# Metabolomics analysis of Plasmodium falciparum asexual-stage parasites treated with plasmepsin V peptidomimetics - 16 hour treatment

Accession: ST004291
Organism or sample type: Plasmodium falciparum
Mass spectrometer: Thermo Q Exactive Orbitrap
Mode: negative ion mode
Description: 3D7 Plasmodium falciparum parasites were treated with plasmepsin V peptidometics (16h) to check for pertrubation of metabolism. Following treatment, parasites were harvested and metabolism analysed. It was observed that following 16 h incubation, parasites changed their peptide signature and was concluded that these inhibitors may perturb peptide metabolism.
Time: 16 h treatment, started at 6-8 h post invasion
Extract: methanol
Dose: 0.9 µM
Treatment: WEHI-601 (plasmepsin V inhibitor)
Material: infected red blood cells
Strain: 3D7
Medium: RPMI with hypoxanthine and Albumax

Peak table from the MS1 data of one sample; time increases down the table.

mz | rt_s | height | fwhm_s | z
95.014 | 882 | 7.5e4 | 10 | -
505.938 | 882 | 6.9e4 | 8 | -
354.924 | 882 | 6.5e4 | 13 | -
116.950 | 882 | 6.1e4 | 17 | -
131.035 | 883 | 3.4e5 | 26 | -
368.027 | 883 | 3.0e5 | 11 | -
405.982 | 883 | 1.5e5 | 12 | -
238.937 | 883 | 1.0e5 | 16 | -
396.838 | 883 | 7.0e4 | 13 | -
171.139 | 883 | 6.7e4 | 20 | -
227.202 | 883 | 6.7e4 | 22 | -
586.046 | 883 | 6.2e4 | 10 | -
397.075 | 884 | 3.3e5 | 14 | -
218.991 | 884 | 2.6e5 | 16 | -
279.012 | 884 | 2.4e5 | 20 | -
145.046 | 884 | 1.9e5 | 10 | -
277.033 | 884 | 1.5e5 | 13 | -
385.147 | 884 | 1.2e5 | 14 | -
85.029 | 884 | 1.1e5 | 23 | -
256.947 | 884 | 8.7e4 | 18 | -
307.044 | 884 | 8.6e4 | 8 | -
114.980 | 884 | 8.5e4 | 14 | -
548.090 | 884 | 8.2e4 | 7 | -
114.936 | 884 | 7.3e4 | 16 | -
368.109 | 884 | 6.2e4 | 10 | -
115.076 | 884 | 5.6e4 | 8 | -
314.990 | 884 | 5.5e4 | 8 | -
126.980 | 885 | 2.1e5 | 15 | -
375.010 | 885 | 1.3e5 | 11 | -
337.054 | 885 | 1.1e5 | 11 | -
416.925 | 885 | 1.1e5 | 24 | -
435.031 | 885 | 9.6e4 | 10 | -
125.024 | 885 | 9.5e4 | 24 | -
547.105 | 885 | 8.0e4 | 8 | -
500.993 | 885 | 6.9e4 | 8 | -
237.124 | 885 | 6.1e4 | 24 | -
552.051 | 885 | 5.8e4 | 7 | -
345.070 | 885 | 5.6e4 | 10 | -
168.991 | 886 | 3.4e5 | 18 | -
243.039 | 886 | 3.1e5 | 11 | -
147.066 | 886 | 2.9e5 | 15 | -
170.970 | 886 | 2.3e5 | 16 | -
145.085 | 886 | 1.7e5 | 11 | -
125.036 | 886 | 1.3e5 | 14 | -
154.975 | 886 | 1.2e5 | 16 | -
273.049 | 886 | 1.0e5 | 10 | -
254.968 | 886 | 8.6e4 | 12 | -
199.001 | 886 | 7.5e4 | 12 | -
292.995 | 886 | 7.1e4 | 11 | -
272.054 | 886 | 5.9e4 | 9 | -
100.965 | 886 | 5.7e4 | 15 | -
255.039 | 887 | 2.3e5 | 11 | -
272.089 | 887 | 1.2e5 | 18 | -
303.060 | 887 | 1.1e5 | 9 | -
581.100 | 887 | 7.1e4 | 7 | -
401.037 | 888 | 1.6e5 | 10 | -
167.044 | 888 | 1.2e5 | 16 | -
341.016 | 888 | 1.1e5 | 12 | -
188.981 | 888 | 1.1e5 | 17 | -
406.997 | 888 | 7.5e4 | 8 | -
334.838 | 888 | 6.2e4 | 9 | -
266.872 | 888 | 5.9e4 | 8 | -
383.027 | 888 | 5.5e4 | 7 | -
280.995 | 889 | 3.3e5 | 12 | -
304.115 | 889 | 2.2e5 | 12 | -
193.065 | 889 | 1.5e5 | 16 | -
109.041 | 889 | 1.4e5 | 13 | -
823.568 | 889 | 1.3e5 | 19 | 1
266.979 | 889 | 1.2e5 | 11 | -
284.267 | 889 | 8.7e4 | 36 | -
356.904 | 889 | 8.2e4 | 13 | -
513.111 | 889 | 7.0e4 | 9 | -
566.956 | 889 | 6.6e4 | 8 | -
282.991 | 889 | 6.0e4 | 10 | -
440.971 | 889 | 5.9e4 | 5 | -
404.998 | 890 | 2.9e5 | 11 | -
376.896 | 890 | 1.6e5 | 12 | -
201.020 | 890 | 1.5e5 | 14 | -
239.988 | 890 | 8.8e4 | 12 | -
221.082 | 890 | 8.7e4 | 34 | -
160.968 | 890 | 6.9e4 | 21 | -
384.929 | 890 | 6.2e4 | 9 | -
145.074 | 891 | 3.1e5 | 11 | -
145.082 | 891 | 2.4e5 | 12 | -
227.008 | 891 | 1.3e5 | 14 | -
291.131 | 891 | 9.7e4 | 8 | -
116.968 | 892 | 8.0e4 | 12 | -
558.798 | 892 | 7.4e4 | 15 | -
304.956 | 892 | 6.4e4 | 7 | -
460.841 | 892 | 6.1e4 | 4 | -
378.895 | 892 | 5.7e4 | 9 | -
382.930 | 893 | 2.6e5 | 14 | -
240.982 | 893 | 1.8e5 | 15 | -
422.884 | 893 | 1.4e5 | 11 | -
504.955 | 893 | 1.0e5 | 11 | -
620.800 | 893 | 8.1e4 | 9 | -
223.010 | 893 | 7.7e4 | 11 | -
355.031 | 893 | 7.6e4 | 8 | -
604.911 | 893 | 6.7e4 | 8 | -
520.842 | 894 | 1.6e5 | 10 | -
458.842 | 894 | 1.5e5 | 12 | -
482.887 | 894 | 1.0e5 | 10 | -
444.930 | 894 | 6.9e4 | 11 | -
391.967 | 894 | 6.3e4 | 8 | -
522.840 | 894 | 6.2e4 | 8 | -
720.756 | 894 | 6.0e4 | 8 | -
740.501 | 895 | 2.7e5 | 92 | -
316.056 | 895 | 1.1e5 | 10 | -
354.011 | 895 | 1.0e5 | 10 | -
116.951 | 896 | 1.1e5 | 21 | -
116.946 | 897 | 5.6e4 | 5 | -
487.100 | 897 | 2.1e5 | 12 | -
227.951 | 897 | 7.8e4 | 12 | -
547.764 | 898 | 5.8e4 | 9 | -
246.918 | 898 | 5.7e4 | 9 | -
467.014 | 899 | 1.7e5 | 13 | 1
264.929 | 899 | 1.2e5 | 10 | -
309.897 | 899 | 1.0e5 | 11 | -
311.110 | 899 | 7.6e4 | 16 | -
407.854 | 900 | 1.5e5 | 11 | -
346.875 | 900 | 1.4e5 | 11 | -
231.986 | 900 | 1.2e5 | 12 | -
115.004 | 900 | 1.2e5 | 16 | -
88.040 | 900 | 1.1e5 | 12 | -
267.072 | 900 | 9.6e4 | 15 | -
445.810 | 900 | 9.4e4 | 10 | -
446.829 | 900 | 6.7e4 | 15 | -
545.766 | 900 | 6.1e4 | 9 | -
123.902 | 901 | 2.3e5 | 140 | -
269.943 | 901 | 2.2e5 | 12 | -
116.968 | 901 | 7.8e4 | 12 | -
252.952 | 901 | 6.5e4 | 9 | -
507.810 | 901 | 6.0e4 | 9 | -
102.056 | 903 | 1.2e5 | 17 | -
255.072 | 903 | 7.9e4 | 14 | -
363.865 | 903 | 6.2e4 | 11 | -
119.050 | 903 | 6.2e4 | 9 | -
211.001 | 904 | 9.7e4 | 15 | -
334.033 | 905 | 3.3e5 | 12 | 1
290.043 | 905 | 1.5e5 | 12 | -
371.989 | 905 | 1.4e5 | 15 | -
242.151 | 905 | 1.2e5 | 25 | -
116.972 | 905 | 7.1e4 | 20 | -
138.941 | 906 | 1.5e5 | 74 | -
182.931 | 906 | 8.8e4 | 57 | -
139.984 | 908 | 1.8e5 | 15 | -
232.006 | 908 | 6.9e4 | 10 | -
114.020 | 909 | 1.9e5 | 15 | -
243.099 | 909 | 1.8e5 | 14 | -
116.951 | 909 | 1.6e5 | 15 | -
116.944 | 909 | 9.6e4 | 8 | -
160.968 | 909 | 5.8e4 | 13 | -
406.871 | 910 | 2.3e5 | 13 | -
308.915 | 910 | 1.2e5 | 24 | -
239.077 | 910 | 1.0e5 | 12 | -
247.985 | 910 | 7.7e4 | 14 | -
270.957 | 910 | 7.0e4 | 9 | -
544.782 | 910 | 6.4e4 | 14 | -
301.056 | 911 | 9.7e4 | 11 | -
233.001 | 911 | 7.6e4 | 13 | -
453.335 | 912 | 1.8e5 | 87 | -
368.915 | 912 | 1.4e5 | 13 | -
444.826 | 912 | 1.4e5 | 12 | -
408.869 | 912 | 9.5e4 | 11 | -
468.871 | 912 | 7.9e4 | 12 | -
132.044 | 912 | 5.8e4 | 9 | -
706.741 | 912 | 5.8e4 | 12 | -
506.827 | 913 | 1.3e5 | 12 | -
362.881 | 913 | 1.0e5 | 12 | -
583.383 | 913 | 1.0e5 | 11 | -
641.714 | 913 | 6.0e4 | 7 | -
210.029 | 914 | 8.5e4 | 13 | -
606.783 | 914 | 6.8e4 | 12 | -
304.061 | 915 | 7.0e4 | 13 | -
756.621 | 915 | 6.0e4 | 4 | -
223.964 | 915 | 5.5e4 | 7 | -
241.093 | 916 | 2.1e5 | 15 | 1
298.069 | 916 | 1.0e5 | 10 | -
644.031 | 917 | 1.6e5 | 15 | 1
738.642 | 917 | 1.3e5 | 44 | -
486.752 | 917 | 9.1e4 | 13 | -
607.078 | 918 | 1.2e5 | 14 | 1
362.861 | 918 | 7.8e4 | 43 | -
266.010 | 918 | 6.3e4 | 45 | -
98.967 | 918 | 2.2e5 | 4 | -
179.056 | 918 | 1.7e5 | 4 | -
302.534 | 918 | 1.6e5 | 13 | -
261.138 | 918 | 1.3e5 | 5 | -
427.025 | 918 | 1.3e5 | 17 | -
89.024 | 918 | 8.7e4 | 4 | -
113.024 | 918 | 8.2e4 | 10 | -
705.644 | 918 | 6.3e4 | 24 | -
141.974 | 919 | 9.6e4 | 9 | -
140.979 | 919 | 6.2e4 | 18 | -
220.887 | 920 | 3.4e5 | 63 | -
463.978 | 920 | 2.4e5 | 18 | -
240.857 | 920 | 1.9e5 | 56 | -
298.994 | 920 | 1.4e5 | 14 | -
258.038 | 920 | 1.2e5 | 14 | -
750.556 | 920 | 9.1e4 | 36 | -
